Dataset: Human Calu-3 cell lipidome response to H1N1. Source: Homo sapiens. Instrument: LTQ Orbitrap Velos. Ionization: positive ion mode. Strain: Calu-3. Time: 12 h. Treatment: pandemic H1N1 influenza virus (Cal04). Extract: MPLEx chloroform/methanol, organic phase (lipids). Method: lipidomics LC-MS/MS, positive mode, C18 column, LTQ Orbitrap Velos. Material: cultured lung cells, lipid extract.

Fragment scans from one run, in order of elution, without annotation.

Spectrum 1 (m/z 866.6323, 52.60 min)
M/Z,RelativeIntensity
866.6428,65
848.7943,32
837.0061,16
835.1829,18
830.6752,31
808.7852,30
807.9131,41
806.5709,14
779.5518,21
770.6823,19
763.6328,12
704.3591,24
702.7450,18
681.7200,28
659.7382,13
584.5190,21
560.2936,9
542.7025,42
541.6385,100
540.6661,17
528.5609,12
525.1891,10
524.4987,19
522.5634,9
512.4869,9
471.3182,12
464.4374,15
184.0311,9

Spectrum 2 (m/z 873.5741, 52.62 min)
M/Z,RelativeIntensity
856.4086,10
855.6346,11
823.0414,3
817.7898,9
814.2693,15
794.3632,4
786.4558,8
771.6207,9
754.7998,9
746.6251,3
699.5596,4
689.6932,6
688.8063,4
614.6201,4
613.6555,100
612.1778,3
593.6985,3
591.5672,37
587.7200,6
565.2174,5
531.5555,4
529.0396,6
490.5700,5
301.1061,5
292.6866,7
287.1423,5
284.0860,8
264.2567,4

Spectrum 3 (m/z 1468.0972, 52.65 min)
M/Z,RelativeIntensity
1409.1433,7
1407.9780,4
919.8051,3
918.6796,7
917.7275,6
916.6973,5
750.6843,3
749.6167,10
748.7014,19
747.6667,11
746.6691,5
736.6229,24
735.6356,66
734.6283,100
733.6210,89
732.6324,27

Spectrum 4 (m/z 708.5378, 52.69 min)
M/Z,RelativeIntensity
186.0755,12
185.0747,26
184.0712,100

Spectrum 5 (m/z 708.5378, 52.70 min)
M/Z,RelativeIntensity
186.0218,13
185.0045,37
184.0136,100

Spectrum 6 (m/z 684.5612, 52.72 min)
M/Z,RelativeIntensity
522.5092,5
506.5143,6
505.5121,3
504.5019,4
284.2826,4
283.2794,11
282.2761,10
266.2723,33
265.2692,100
264.2658,94
254.2723,3
253.2692,10
252.2658,13

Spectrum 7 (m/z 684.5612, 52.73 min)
M/Z,RelativeIntensity
522.6475,30
521.6179,15
520.5630,5
506.5521,9
505.4809,10
504.5246,100
503.5412,33
445.4953,3
429.1767,3
266.2043,19
265.2657,44
264.2654,38

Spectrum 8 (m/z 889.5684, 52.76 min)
M/Z,RelativeIntensity
872.7809,19
859.5610,25
829.3524,19
816.6021,13
786.3076,54
764.9646,12
732.6836,24
730.6851,18
705.7456,44
688.6648,19
640.0935,4
629.8441,48
607.7814,80
606.6070,10
591.6786,8
549.6096,17
547.6951,42
524.8036,8
489.1888,24
464.0973,16
463.3814,12
429.2951,14
313.8981,10
310.0049,6
284.9216,17
284.3088,39
283.0127,100

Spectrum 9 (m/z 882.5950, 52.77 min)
M/Z,RelativeIntensity
865.4203,12
846.6350,14
843.3530,10
823.8315,13
822.7092,19
820.5281,13
795.7689,17
766.9152,6
765.7490,6
763.8320,10
734.8547,19
717.6935,4
627.5826,19
572.5443,20
550.9337,5
537.3607,5
536.4255,10
526.4373,12
504.5341,6
484.7894,5
475.9756,9
418.2831,4
415.6637,9
360.4077,6
315.8515,9
294.7004,4
255.1925,10
184.0927,100

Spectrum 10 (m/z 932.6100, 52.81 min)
M/Z,RelativeIntensity
920.7704,24
915.7797,25
914.7662,100
913.8811,21
897.6603,50
888.5701,21
883.6522,32
873.7706,31
872.6915,38
851.4976,20
788.4718,16
787.6188,22
782.0369,60
770.7119,17
754.9666,37
743.5739,23
737.9468,22
690.7798,20
676.3571,16
611.6830,19
605.6954,23
596.6411,22
572.4937,21
560.1370,21
537.2848,30
505.2316,29
491.5361,18
309.3362,19

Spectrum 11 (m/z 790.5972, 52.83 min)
M/Z,RelativeIntensity
774.2697,11
773.6581,6
772.5321,21
732.6068,4
731.5765,13
730.8297,7
711.8877,5
692.6498,20
658.9065,4
649.6895,69
605.5831,100
603.4683,27
591.3848,6
589.3290,3
573.5917,7
493.2254,3
451.2862,10
365.3840,5
345.0095,3
273.2196,4
184.0503,40

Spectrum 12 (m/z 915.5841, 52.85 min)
M/Z,RelativeIntensity
897.6919,13
896.9250,3
885.8727,4
877.7916,3
732.7878,45
686.5206,5
659.4265,4
658.4580,8
656.6965,4
655.6427,100
639.4976,6
631.5587,6
371.3574,10
297.2800,4
